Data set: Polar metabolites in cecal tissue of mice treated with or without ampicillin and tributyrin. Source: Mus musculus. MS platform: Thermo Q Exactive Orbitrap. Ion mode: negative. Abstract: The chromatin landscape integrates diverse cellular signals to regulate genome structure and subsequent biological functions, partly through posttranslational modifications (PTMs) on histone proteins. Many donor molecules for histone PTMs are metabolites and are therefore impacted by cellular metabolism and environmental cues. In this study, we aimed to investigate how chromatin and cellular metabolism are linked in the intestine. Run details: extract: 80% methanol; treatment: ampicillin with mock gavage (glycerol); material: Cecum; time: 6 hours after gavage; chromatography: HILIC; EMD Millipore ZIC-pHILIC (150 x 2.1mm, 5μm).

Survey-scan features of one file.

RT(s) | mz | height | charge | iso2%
641 | 251.059 | 6.2e4 | - | -
643 | 325.042 | 1.2e5 | - | -
643 | 341.015 | 4.6e4 | - | -
643 | 72.994 | 4.3e4 | - | -
643 | 303.059 | 3.9e4 | - | -
643 | 565.214 | 4.1e4 | - | -
645 | 61.008 | 6.1e4 | - | -
645 | 154.087 | 5.5e4 | - | -
645 | 128.072 | 3.9e4 | - | -
647 | 112.052 | 2.2e5 | - | -
647 | 145.052 | 1.1e5 | - | -
647 | 66.010 | 6.9e4 | - | -
647 | 302.026 | 6.0e4 | - | -
647 | 122.036 | 5.5e4 | - | -
649 | 136.052 | 6.5e4 | - | -
649 | 60.977 | 5.7e4 | - | -
649 | 148.052 | 4.6e4 | - | -
649 | 88.997 | 3.6e4 | - | -
651 | 274.112 | 1.1e5 | - | -
651 | 161.009 | 6.2e4 | - | -
651 | 471.203 | 4.5e4 | - | -
654 | 146.046 | 1.6e5 | - | -
654 | 278.119 | 7.4e4 | - | -
654 | 229.083 | 5.6e4 | - | -
656 | 84.991 | 1.5e5 | - | -
656 | 103.999 | 9.4e4 | - | -
656 | 121.052 | 6.7e4 | - | -
656 | 107.045 | 5.6e4 | - | -
656 | 130.041 | 4.8e4 | - | -
656 | 133.052 | 4.6e4 | - | -
656 | 147.067 | 4.1e4 | - | -
656 | 234.042 | 3.8e4 | - | -
656 | 105.046 | 3.7e4 | - | -
658 | 162.023 | 1.8e5 | - | -
658 | 166.030 | 9.1e4 | - | -
658 | 328.045 | 4.6e4 | - | -
660 | 311.116 | 2.0e5 | 1 | -
660 | 152.065 | 6.2e4 | - | -
660 | 125.900 | 3.9e4 | - | -
662 | 116.035 | 1.7e5 | - | -
662 | 126.031 | 1.3e5 | - | -
662 | 135.030 | 5.2e4 | - | -
662 | 310.119 | 5.1e4 | - | -
662 | 120.057 | 5.0e4 | - | -
662 | 309.100 | 5.0e4 | - | -
662 | 149.995 | 3.7e4 | - | -
664 | 197.067 | 2.0e5 | 1 | -
664 | 72.993 | 1.5e5 | - | -
664 | 195.051 | 6.4e4 | - | -
664 | 141.067 | 4.2e4 | - | -
666 | 169.098 | 2.7e5 | 1 | -
666 | 190.036 | 2.2e5 | - | -
666 | 263.161 | 8.6e4 | - | -
666 | 239.140 | 8.3e4 | - | -
666 | 114.936 | 7.5e4 | - | -
666 | 266.125 | 4.6e4 | - | -
666 | 288.072 | 3.7e4 | - | -
668 | 116.035 | 2.8e5 | - | -
668 | 281.108 | 2.1e5 | 1 | -
668 | 112.052 | 1.7e5 | - | -
668 | 263.097 | 1.6e5 | 1 | -
668 | 201.125 | 1.0e5 | - | -
668 | 74.025 | 9.2e4 | - | -
668 | 134.028 | 3.7e4 | - | -
672 | 149.045 | 2.2e5 | 1 | -
672 | 226.083 | 4.1e4 | - | -
674 | 360.127 | 1.2e5 | - | -
674 | 85.004 | 6.4e4 | - | -
674 | 159.030 | 5.3e4 | - | -
674 | 163.025 | 5.2e4 | - | -
676 | 193.072 | 2.5e5 | 1 | -
676 | 59.014 | 9.4e4 | - | -
676 | 129.007 | 6.8e4 | - | -
676 | 124.040 | 3.5e4 | - | -
678 | 282.084 | 3.1e5 | 1 | -
678 | 163.061 | 2.4e5 | - | -
678 | 170.021 | 1.7e5 | - | -
678 | 395.136 | 3.6e4 | - | -
679 | 279.010 | 6.0e4 | - | -
681 | 72.993 | 1.4e5 | - | -
681 | 140.986 | 1.1e5 | - | -
681 | 320.037 | 7.1e4 | - | -
681 | 226.996 | 6.3e4 | - | -
681 | 116.929 | 6.2e4 | - | -
681 | 175.061 | 5.5e4 | - | -
681 | 135.971 | 5.3e4 | - | -
683 | 126.031 | 1.5e5 | - | -
683 | 130.015 | 7.8e4 | - | -
683 | 195.998 | 6.9e4 | - | -
683 | 122.976 | 6.8e4 | - | -
683 | 196.073 | 6.2e4 | - | -
683 | 125.900 | 3.5e4 | - | -
685 | 217.083 | 8.0e4 | - | -
685 | 133.050 | 5.6e4 | - | -
687 | 381.121 | 4.1e4 | - | -
689 | 114.936 | 7.2e4 | - | -
691 | 320.062 | 1.7e5 | 1 | -
691 | 176.056 | 6.8e4 | - | -
691 | 144.067 | 5.2e4 | - | -
691 | 112.015 | 3.7e4 | - | -
691 | 473.117 | 1.6e5 | 1 | 9
693 | 302.052 | 1.8e5 | - | -
693 | 196.023 | 1.1e5 | - | -
695 | 308.099 | 3.3e5 | 1 | -
695 | 112.023 | 1.4e5 | - | -
695 | 127.015 | 9.9e4 | - | -
695 | 72.994 | 9.0e4 | - | -
697 | 128.960 | 1.6e5 | - | -
697 | 131.010 | 8.2e4 | - | -
697 | 59.025 | 4.0e4 | - | -
699 | 101.025 | 3.4e5 | 1 | -
699 | 113.024 | 2.4e5 | - | -
699 | 366.109 | 1.3e5 | - | -
699 | 143.035 | 1.3e5 | - | -
699 | 122.025 | 1.2e5 | - | -
699 | 135.031 | 5.6e4 | - | -
699 | 308.074 | 3.5e4 | - | -
701 | 59.014 | 2.4e5 | - | -
701 | 131.035 | 9.4e4 | - | -
701 | 187.072 | 5.7e4 | - | -
701 | 242.052 | 4.7e4 | - | -
705 | 114.989 | 1.2e5 | 1 | -
705 | 146.961 | 1.1e5 | - | -
705 | 274.076 | 4.6e4 | - | -
705 | 112.016 | 4.1e4 | - | -
705 | 137.024 | 3.7e4 | - | -
705 | 132.981 | 3.4e4 | - | -
705 | 125.900 | 3.4e4 | - | -
706 | 130.051 | 1.1e5 | - | -
706 | 272.959 | 9.8e4 | 1 | 35
706 | 114.020 | 8.1e4 | - | -
706 | 74.025 | 8.0e4 | - | -
706 | 104.036 | 6.2e4 | - | -
706 | 308.116 | 6.1e4 | - | -
706 | 236.005 | 5.1e4 | - | -
706 | 89.052 | 3.7e4 | - | -
708 | 273.073 | 3.1e5 | - | -
708 | 116.035 | 2.5e5 | - | -
708 | 126.031 | 2.1e5 | - | -
708 | 130.984 | 1.9e5 | - | -
708 | 226.966 | 1.8e5 | 1 | 15
708 | 144.030 | 1.8e5 | - | -
708 | 254.015 | 1.4e5 | - | -
708 | 126.020 | 1.2e5 | - | -
708 | 127.015 | 1.1e5 | - | -
708 | 206.046 | 7.3e4 | - | -
708 | 142.051 | 7.1e4 | - | -
708 | 171.078 | 6.7e4 | - | -
708 | 288.936 | 5.2e4 | - | -
708 | 142.026 | 5.0e4 | - | -
708 | 182.013 | 4.8e4 | - | -
708 | 242.944 | 4.5e4 | - | -
708 | 125.024 | 3.6e4 | - | -
708 | 105.019 | 3.5e4 | - | -
710 | 114.031 | 1.4e5 | - | -
710 | 97.005 | 1.2e5 | - | -
710 | 225.024 | 1.2e5 | - | -
710 | 117.019 | 7.6e4 | - | -
710 | 188.093 | 5.7e4 | - | -
710 | 135.032 | 5.2e4 | - | -
710 | 294.953 | 4.4e4 | - | -
712 | 98.025 | 1.5e5 | - | -
712 | 195.044 | 5.6e4 | - | -
712 | 287.088 | 3.7e4 | - | -
713 | 595.132 | 4.0e4 | 1 | -
714 | 165.034 | 1.0e5 | - | -
714 | 114.936 | 8.8e4 | - | -
718 | 192.979 | 4.3e4 | - | -
718 | 79.957 | 4.2e4 | - | -
718 | 94.981 | 3.7e4 | - | -
718 | 317.018 | 3.5e4 | - | -
720 | 83.025 | 1.8e5 | - | -
720 | 102.020 | 1.7e5 | - | -
720 | 107.036 | 1.2e5 | - | -
720 | 307.071 | 4.6e4 | - | -
720 | 369.121 | 3.4e4 | - | -
722 | 100.004 | 7.2e4 | - | -
722 | 148.044 | 4.2e4 | - | -
722 | 187.061 | 3.7e4 | - | -
724 | 171.066 | 1.1e5 | 1 | -
724 | 221.973 | 7.3e4 | - | -
724 | 161.009 | 6.6e4 | - | -
724 | 546.254 | 7.6e4 | 1 | 5
726 | 111.009 | 1.4e5 | - | -
726 | 265.074 | 8.0e4 | - | -
726 | 203.067 | 6.6e4 | - | -
726 | 189.077 | 5.6e4 | - | -
728 | 370.140 | 3.6e5 | - | -
728 | 339.110 | 2.6e5 | 1 | -
728 | 122.976 | 1.6e5 | - | -
728 | 217.048 | 7.3e4 | - | -
728 | 338.114 | 7.2e4 | - | -
728 | 362.146 | 6.1e4 | - | -
728 | 207.068 | 4.4e4 | - | -
728 | 285.045 | 4.3e4 | - | -
728 | 137.987 | 4.0e4 | - | -
728 | 563.141 | 9.6e4 | 1 | 6
730 | 227.077 | 3.6e5 | 1 | -
730 | 322.123 | 3.4e5 | 1 | -
730 | 59.014 | 1.2e5 | - | -
